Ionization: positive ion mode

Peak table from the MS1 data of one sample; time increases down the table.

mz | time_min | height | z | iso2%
535.499 | 16.02 | 2.7e1 | - | -
547.495 | 16.02 | 2.5e1 | - | -
643.592 | 16.02 | 2.4e1 | - | -
584.507 | 16.02 | 2.1e1 | - | -
250.182 | 16.02 | 1.9e1 | - | -
598.524 | 16.02 | 1.8e1 | - | -
504.446 | 16.02 | 1.4e1 | - | -
736.726 | 16.02 | 1.3e1 | - | -
616.587 | 16.02 | 4.8e1 | - | -
610.626 | 16.02 | 4.7e1 | - | -
574.543 | 16.02 | 3.5e1 | - | -
658.626 | 16.02 | 3.2e1 | - | -
700.673 | 16.02 | 3.0e1 | - | -
583.609 | 16.02 | 2.9e1 | - | -
367.288 | 16.02 | 2.8e1 | - | -
716.708 | 16.02 | 2.5e1 | - | -
537.523 | 16.03 | 3.0e1 | - | -
521.486 | 16.03 | 2.7e1 | - | -
691.694 | 16.03 | 1.5e1 | - | -
613.564 | 16.04 | 2.3e1 | - | -
718.714 | 16.04 | 2.2e1 | - | -
717.693 | 16.04 | 1.5e1 | - | -
515.532 | 16.04 | 9.1e0 | - | -
560.532 | 16.05 | 3.2e1 | - | -
675.657 | 16.05 | 2.9e1 | - | -
625.646 | 16.05 | 2.6e1 | - | -
157.090 | 16.05 | 1.3e1 | - | -
605.582 | 16.06 | 4.7e1 | - | -
654.621 | 16.06 | 3.1e1 | - | -
677.672 | 16.06 | 2.8e1 | - | -
525.507 | 16.06 | 2.8e1 | - | -
539.537 | 16.06 | 2.6e1 | - | -
494.475 | 16.06 | 2.2e1 | - | -
927.248 | 16.06 | 1.8e1 | - | -
112.089 | 16.06 | 1.7e1 | - | -
683.634 | 16.06 | 1.6e1 | - | -
447.369 | 16.06 | 9.1e0 | - | -
548.517 | 16.07 | 4.3e1 | - | -
569.582 | 16.07 | 2.7e1 | - | -
100.014 | 16.07 | 2.6e1 | - | -
145.956 | 16.07 | 2.0e1 | - | -
732.735 | 16.07 | 1.8e1 | - | -
486.498 | 16.07 | 1.2e1 | - | -
115.968 | 16.07 | 1.1e1 | - | -
524.522 | 16.08 | 4.4e1 | - | -
512.516 | 16.08 | 3.2e1 | - | -
496.485 | 16.08 | 2.9e1 | - | -
556.589 | 16.08 | 2.3e1 | - | -
528.539 | 16.08 | 2.2e1 | - | -
245.887 | 16.08 | 2.0e1 | - | -
413.276 | 16.08 | 1.8e1 | - | -
548.526 | 16.08 | 4.1e1 | - | -
520.492 | 16.08 | 3.6e1 | - | -
680.700 | 16.08 | 2.5e1 | - | -
103.961 | 16.08 | 2.3e1 | - | -
558.498 | 16.08 | 2.2e1 | - | -
611.519 | 16.08 | 1.8e1 | - | -
673.647 | 16.08 | 1.7e1 | - | -
602.564 | 16.09 | 5.0e1 | - | -
609.622 | 16.09 | 3.9e1 | - | -
243.886 | 16.09 | 3.8e1 | - | -
617.572 | 16.09 | 3.3e1 | - | -
534.504 | 16.10 | 4.3e1 | - | -
563.533 | 16.10 | 3.4e1 | - | -
406.333 | 16.10 | 2.8e1 | - | -
671.628 | 16.10 | 2.3e1 | - | -
698.663 | 16.10 | 2.2e1 | - | -
684.634 | 16.10 | 2.2e1 | - | -
468.454 | 16.10 | 1.5e1 | - | -
514.545 | 16.10 | 1.3e1 | - | -
660.653 | 16.11 | 4.5e1 | - | -
551.548 | 16.11 | 3.4e1 | - | -
674.677 | 16.11 | 2.8e1 | - | -
223.997 | 16.11 | 2.6e1 | - | -
495.474 | 16.11 | 1.7e1 | - | -
687.665 | 16.11 | 1.7e1 | - | -
712.663 | 16.11 | 1.6e1 | - | -
579.576 | 16.12 | 4.6e1 | - | -
652.672 | 16.12 | 4.3e1 | - | -
664.667 | 16.12 | 4.2e1 | - | -
605.592 | 16.12 | 3.8e1 | - | -
589.556 | 16.12 | 3.8e1 | - | -
633.628 | 16.12 | 3.3e1 | - | -
600.550 | 16.12 | 2.9e1 | - | -
506.475 | 16.12 | 2.5e1 | - | -
105.958 | 16.12 | 1.8e1 | - | -
284.301 | 16.12 | 1.8e1 | - | -
715.207 | 16.12 | 1.7e1 | - | -
529.456 | 16.12 | 1.7e1 | - | -
591.571 | 16.13 | 4.0e1 | - | -
575.529 | 16.13 | 3.6e1 | - | -
136.025 | 16.13 | 2.7e1 | - | -
611.626 | 16.13 | 2.4e1 | - | -
657.615 | 16.13 | 2.3e1 | - | -
682.647 | 16.13 | 2.1e1 | - | -
112.093 | 16.13 | 2.0e1 | - | -
113.019 | 16.13 | 1.9e1 | - | -
142.991 | 16.13 | 1.4e1 | - | -
103.957 | 16.13 | 2.7e1 | - | -
559.493 | 16.13 | 2.4e1 | - | -
507.270 | 16.13 | 1.8e1 | - | -
141.995 | 16.13 | 1.6e1 | - | -
215.122 | 16.13 | 1.5e1 | - | -
149.029 | 16.13 | 1.5e1 | - | -
543.475 | 16.13 | 1.2e1 | - | -
745.653 | 16.13 | 1.2e1 | - | -
453.803 | 16.13 | 1.0e1 | - | -
540.554 | 16.14 | 4.8e1 | - | -
630.599 | 16.14 | 4.6e1 | - | -
603.562 | 16.14 | 3.5e1 | - | -
496.493 | 16.14 | 2.6e1 | - | -
640.570 | 16.14 | 1.9e1 | - | -
413.268 | 16.14 | 1.6e1 | - | -
301.153 | 16.14 | 1.0e1 | - | -
928.228 | 16.14 | 1.0e1 | - | -
553.552 | 16.15 | 4.0e1 | - | -
621.615 | 16.15 | 3.8e1 | - | -
631.594 | 16.15 | 3.4e1 | - | -
637.630 | 16.15 | 3.2e1 | - | -
619.595 | 16.15 | 3.0e1 | - | -
681.699 | 16.15 | 1.5e1 | - | -
486.502 | 16.15 | 1.3e1 | - | -
614.556 | 16.16 | 3.5e1 | - | -
672.646 | 16.16 | 2.9e1 | - | -
628.585 | 16.16 | 2.7e1 | - | -
650.661 | 16.17 | 5.2e1 | - | -
146.983 | 16.17 | 3.7e1 | - | -
658.625 | 16.17 | 3.7e1 | - | -
672.633 | 16.17 | 3.4e1 | - | -
533.478 | 16.17 | 2.7e1 | - | -
684.646 | 16.17 | 2.2e1 | - | -
171.151 | 16.17 | 1.1e1 | - | -
619.440 | 16.17 | 7.2e0 | - | -
173.083 | 16.17 | 5.1e0 | - | -
143.961 | 16.18 | 4.8e1 | - | -
319.303 | 16.18 | 3.6e1 | - | -
186.981 | 16.18 | 2.2e1 | - | -
500.526 | 16.18 | 1.6e1 | - | -
438.394 | 16.18 | 1.5e1 | - | -
124.090 | 16.18 | 1.0e1 | - | -
536.520 | 16.19 | 5.1e1 | - | -
609.606 | 16.19 | 3.9e1 | - | -
688.665 | 16.19 | 3.8e1 | - | -
617.584 | 16.19 | 3.4e1 | - | -
535.500 | 16.19 | 2.9e1 | - | -
466.426 | 16.19 | 1.3e1 | - | -
490.439 | 16.19 | 1.3e1 | - | -
678.683 | 16.19 | 4.8e1 | 1 | -
674.659 | 16.19 | 3.8e1 | - | -
631.608 | 16.19 | 3.2e1 | - | -
651.661 | 16.19 | 2.9e1 | - | -
508.494 | 16.19 | 2.7e1 | - | -
542.556 | 16.19 | 2.3e1 | - | -
519.464 | 16.19 | 1.6e1 | - | -
100.014 | 16.19 | 1.5e1 | - | -
473.389 | 16.20 | 7.1e0 | - | -
660.645 | 16.21 | 4.4e1 | - | -
607.609 | 16.21 | 3.8e1 | - | -
574.535 | 16.21 | 3.7e1 | - | -
642.595 | 16.21 | 3.1e1 | - | -
702.675 | 16.21 | 2.9e1 | - | -
539.537 | 16.21 | 2.5e1 | - | -
671.638 | 16.21 | 2.3e1 | - | -
537.528 | 16.21 | 2.2e1 | - | -
509.480 | 16.21 | 2.1e1 | - | -
541.551 | 16.21 | 1.9e1 | - | -
587.541 | 16.22 | 3.2e1 | - | -
665.669 | 16.22 | 2.8e1 | - | -
715.208 | 16.22 | 1.6e1 | - | -
646.628 | 16.23 | 5.0e1 | - | -
676.676 | 16.23 | 4.1e1 | - | -
579.580 | 16.23 | 3.7e1 | - | -
666.688 | 16.23 | 3.3e1 | - | -
696.638 | 16.23 | 2.7e1 | - | -
626.568 | 16.23 | 2.6e1 | - | -
494.471 | 16.23 | 2.0e1 | - | -
559.504 | 16.23 | 1.8e1 | - | -
459.364 | 16.23 | 7.1e0 | - | -
591.570 | 16.24 | 3.3e1 | - | -
520.480 | 16.24 | 2.5e1 | - | -
744.714 | 16.24 | 1.7e1 | - | -
228.200 | 16.24 | 1.2e1 | - | -
149.020 | 16.24 | 1.0e1 | - | -
166.000 | 16.24 | 7.1e0 | - | -
644.612 | 16.24 | 4.5e1 | - | -
553.560 | 16.24 | 3.9e1 | - | -
619.606 | 16.24 | 3.5e1 | - | -
526.422 | 16.24 | 1.1e1 | - | -
581.583 | 16.25 | 4.8e1 | - | -
184.987 | 16.25 | 3.9e1 | - | -
623.628 | 16.25 | 3.8e1 | - | -
565.546 | 16.25 | 3.5e1 | - | -
628.579 | 16.25 | 3.0e1 | - | -
105.957 | 16.25 | 1.4e1 | - | -
607.597 | 16.26 | 3.9e1 | - | -
577.546 | 16.26 | 3.5e1 | - | -
645.598 | 16.26 | 3.0e1 | - | -
182.191 | 16.26 | 2.6e1 | - | -
355.288 | 16.26 | 7.1e0 | - | -
550.541 | 16.27 | 4.9e1 | - | -
610.629 | 16.27 | 4.1e1 | - | -
551.528 | 16.27 | 3.9e1 | - | -
635.626 | 16.27 | 3.7e1 | - | -
549.521 | 16.27 | 3.5e1 | - | -
102.130 | 16.27 | 3.2e1 | - | -
629.568 | 16.27 | 3.1e1 | - | -
712.664 | 16.27 | 2.2e1 | - | -
585.517 | 16.27 | 2.0e1 | - | -
479.437 | 16.27 | 1.5e1 | - | -
638.657 | 16.28 | 5.1e1 | - | -
690.686 | 16.28 | 3.8e1 | - | -
512.511 | 16.28 | 2.9e1 | - | -
643.622 | 16.28 | 2.3e1 | - | -
170.099 | 16.28 | 1.7e1 | - | -
682.613 | 16.28 | 1.5e1 | - | -
518.463 | 16.28 | 1.4e1 | - | -
676.682 | 16.29 | 2.9e1 | - | -
537.509 | 16.29 | 2.8e1 | - | -
679.669 | 16.29 | 2.5e1 | - | -
512.526 | 16.29 | 2.2e1 | - | -
284.915 | 16.29 | 1.1e1 | - | -
628.189 | 16.29 | 1.0e1 | - | -
688.678 | 16.30 | 4.4e1 | - | -
609.617 | 16.30 | 4.2e1 | - | -
570.611 | 16.30 | 3.2e1 | - | -
559.493 | 16.30 | 2.3e1 | - | -
533.487 | 16.30 | 2.0e1 | - | -
573.510 | 16.30 | 1.8e1 | - | -
186.986 | 16.30 | 1.8e1 | - | -
492.452 | 16.30 | 1.7e1 | - | -
530.459 | 16.30 | 1.0e1 | - | -
548.515 | 16.30 | 4.6e1 | - | -
644.623 | 16.30 | 4.0e1 | - | -
630.605 | 16.30 | 3.9e1 | - | -
139.990 | 16.30 | 3.5e1 | - | -
603.554 | 16.30 | 3.3e1 | - | -
546.507 | 16.30 | 2.6e1 | - | -
561.509 | 16.30 | 2.4e1 | - | -
685.651 | 16.30 | 1.3e1 | - | -
637.642 | 16.31 | 3.2e1 | - | -
586.527 | 16.31 | 3.1e1 | - | -
508.483 | 16.31 | 2.9e1 | - | -
704.715 | 16.31 | 1.9e1 | - | -
542.572 | 16.31 | 1.9e1 | - | -
480.451 | 16.31 | 1.5e1 | - | -
223.994 | 16.31 | 1.4e1 | - | -
145.951 | 16.31 | 1.3e1 | - | -
461.395 | 16.31 | 1.1e1 | - | -
644.608 | 16.32 | 4.6e1 | - | -
508.491 | 16.32 | 3.1e1 | - | -
560.518 | 16.32 | 2.7e1 | - | -
556.580 | 16.32 | 2.5e1 | - | -
698.647 | 16.32 | 2.3e1 | - | -
528.543 | 16.32 | 1.9e1 | - | -
477.429 | 16.32 | 1.5e1 | - | -
157.083 | 16.32 | 1.3e1 | - | -
664.669 | 16.33 | 5.0e1 | - | -
678.702 | 16.33 | 3.4e1 | - | -
631.597 | 16.33 | 3.2e1 | - | -
506.472 | 16.33 | 2.2e1 | - | -
641.557 | 16.33 | 2.2e1 | - | -
250.187 | 16.33 | 1.3e1 | - | -
112.515 | 16.33 | 1.2e1 | - | -
693.711 | 16.33 | 1.0e1 | - | -
554.567 | 16.34 | 4.2e1 | - | -
696.654 | 16.34 | 2.2e1 | - | -
141.987 | 16.34 | 1.7e1 | - | -
185.119 | 16.34 | 1.2e1 | - | -
568.579 | 16.35 | 4.7e1 | - | -
565.550 | 16.35 | 4.4e1 | - | -
659.635 | 16.35 | 3.7e1 | - | -
143.963 | 16.35 | 3.5e1 | - | -
692.676 | 16.35 | 3.5e1 | - | -
406.339 | 16.35 | 3.1e1 | - | -
570.580 | 16.35 | 2.5e1 | - | -
521.496 | 16.35 | 2.2e1 | - | -
596.618 | 16.35 | 4.6e1 | - | -
683.643 | 16.35 | 1.2e1 | - | -
562.534 | 16.36 | 4.6e1 | - | -
524.528 | 16.36 | 4.3e1 | - | -
574.530 | 16.36 | 4.2e1 | - | -
603.555 | 16.36 | 3.7e1 | - | -
615.555 | 16.36 | 2.8e1 | - | -
112.521 | 16.36 | 1.2e1 | - | -
533.473 | 16.37 | 2.4e1 | - | -
443.348 | 16.37 | 1.3e1 | - | -
593.575 | 16.38 | 4.3e1 | - | -
146.984 | 16.38 | 4.3e1 | - | -
602.567 | 16.38 | 4.2e1 | - | -
660.652 | 16.38 | 3.9e1 | - | -
547.504 | 16.38 | 2.4e1 | - | -
733.655 | 16.38 | 8.7e0 | - | -
449.398 | 16.38 | 8.1e0 | - | -
672.487 | 16.38 | 7.1e0 | - | -
444.333 | 16.38 | 7.1e0 | - | -
589.551 | 16.39 | 3.0e1 | - | -
563.532 | 16.39 | 2.6e1 | - | -
600.549 | 16.39 | 2.4e1 | - | -
570.479 | 16.39 | 2.2e1 | - | -
639.545 | 16.39 | 9.1e0 | - | -
538.530 | 16.40 | 5.2e1 | - | -
554.556 | 16.40 | 4.6e1 | - | -
102.128 | 16.40 | 3.6e1 | - | -
674.655 | 16.40 | 3.6e1 | - | -
672.651 | 16.40 | 3.6e1 | - | -
641.589 | 16.40 | 2.5e1 | - | -
112.088 | 16.40 | 2.1e1 | - | -
635.621 | 16.41 | 3.5e1 | - | -
510.500 | 16.41 | 3.2e1 | - | -
702.676 | 16.41 | 3.0e1 | - | -
273.177 | 16.41 | 3.0e1 | - | -
549.502 | 16.41 | 3.0e1 | - | -
653.666 | 16.41 | 2.1e1 | - | -
760.759 | 16.41 | 1.1e1 | - | -
582.603 | 16.41 | 5.1e1 | - | -
619.589 | 16.41 | 4.4e1 | - | -
616.585 | 16.41 | 3.8e1 | - | -
463.391 | 16.41 | 8.1e0 | - | -
561.522 | 16.42 | 2.7e1 | - | -
670.628 | 16.42 | 2.6e1 | - | -
103.959 | 16.42 | 2.4e1 | - | -
562.544 | 16.43 | 4.7e1 | - | -
567.554 | 16.43 | 3.2e1 | - | -
556.590 | 16.43 | 2.8e1 | - | -
243.890 | 16.43 | 2.4e1 | - | -
611.631 | 16.43 | 1.9e1 | - | -
741.709 | 16.43 | 7.6e0 | - | -
576.542 | 16.44 | 4.1e1 | - | -
624.653 | 16.44 | 3.6e1 | - | -
391.285 | 16.44 | 2.0e1 | - | -
544.476 | 16.44 | 1.7e1 | - | -
730.668 | 16.44 | 1.6e1 | - | -
718.725 | 16.44 | 1.5e1 | - | -
569.604 | 16.44 | 1.4e1 | - | -
513.534 | 16.44 | 1.2e1 | - | -
456.452 | 16.44 | 8.1e0 | - | -
564.552 | 16.45 | 5.2e1 | - | -
554.565 | 16.45 | 4.9e1 | - | -
662.648 | 16.45 | 4.6e1 | - | -
536.522 | 16.45 | 3.9e1 | - | -
146.983 | 16.45 | 3.9e1 | - | -
339.356 | 16.45 | 1.7e1 | - | -
621.614 | 16.46 | 4.5e1 | - | -
548.524 | 16.46 | 3.5e1 | - | -
182.194 | 16.46 | 2.8e1 | - | -
558.499 | 16.46 | 2.2e1 | - | -
638.215 | 16.46 | 2.0e1 | - | -
715.667 | 16.46 | 1.8e1 | - | -
715.190 | 16.46 | 1.0e1 | - | -
561.513 | 16.46 | 3.4e1 | - | -
588.553 | 16.46 | 3.3e1 | - | -
647.637 | 16.46 | 3.0e1 | - | -
553.540 | 16.46 | 2.9e1 | - | -
519.460 | 16.46 | 1.9e1 | - | -
749.541 | 16.46 | 1.2e1 | - | -
619.596 | 16.47 | 4.6e1 | - | -
675.654 | 16.47 | 2.1e1 | - | -
496.496 | 16.47 | 2.1e1 | - | -
492.460 | 16.47 | 1.8e1 | - | -
250.184 | 16.47 | 1.7e1 | - | -
644.609 | 16.48 | 3.3e1 | - | -
574.527 | 16.48 | 3.2e1 | - | -
624.209 | 16.48 | 3.1e1 | 1 | -
652.660 | 16.48 | 3.0e1 | - | -
651.664 | 16.48 | 2.8e1 | - | -
140.999 | 16.48 | 1.4e1 | - | -
129.994 | 16.48 | 1.3e1 | - | -
585.616 | 16.48 | 9.1e0 | - | -
603.570 | 16.49 | 4.2e1 | - | -
524.516 | 16.49 | 3.6e1 | - | -
595.598 | 16.49 | 3.5e1 | - | -
560.516 | 16.49 | 3.2e1 | - | -
520.488 | 16.49 | 3.0e1 | - | -
547.487 | 16.49 | 2.8e1 | - | -
603.561 | 16.50 | 3.8e1 | - | -
536.519 | 16.50 | 3.7e1 | - | -
674.653 | 16.50 | 3.5e1 | - | -
522.495 | 16.50 | 3.1e1 | - | -
217.110 | 16.50 | 2.1e1 | - | -
477.419 | 16.50 | 1.1e1 | - | -
593.573 | 16.51 | 4.3e1 | - | -
581.583 | 16.51 | 3.9e1 | - | -
656.607 | 16.51 | 3.0e1 | - | -
702.692 | 16.51 | 3.0e1 | - | -
617.586 | 16.51 | 2.8e1 | - | -
553.554 | 16.51 | 2.8e1 | - | -
521.482 | 16.51 | 1.9e1 | - | -
601.538 | 16.52 | 2.8e1 | - | -
629.564 | 16.52 | 2.3e1 | - | -
721.580 | 16.52 | 1.3e1 | - | -
742.705 | 16.52 | 1.1e1 | - | -
489.413 | 16.52 | 1.0e1 | - | -
664.690 | 16.52 | 4.0e1 | - | -
640.608 | 16.52 | 2.8e1 | - | -
498.506 | 16.52 | 2.5e1 | - | -
124.085 | 16.52 | 1.4e1 | - | -
639.224 | 16.52 | 1.3e1 | - | -
565.559 | 16.53 | 3.7e1 | - | -
612.538 | 16.53 | 1.8e1 | - | -
324.322 | 16.53 | 1.7e1 | - | -
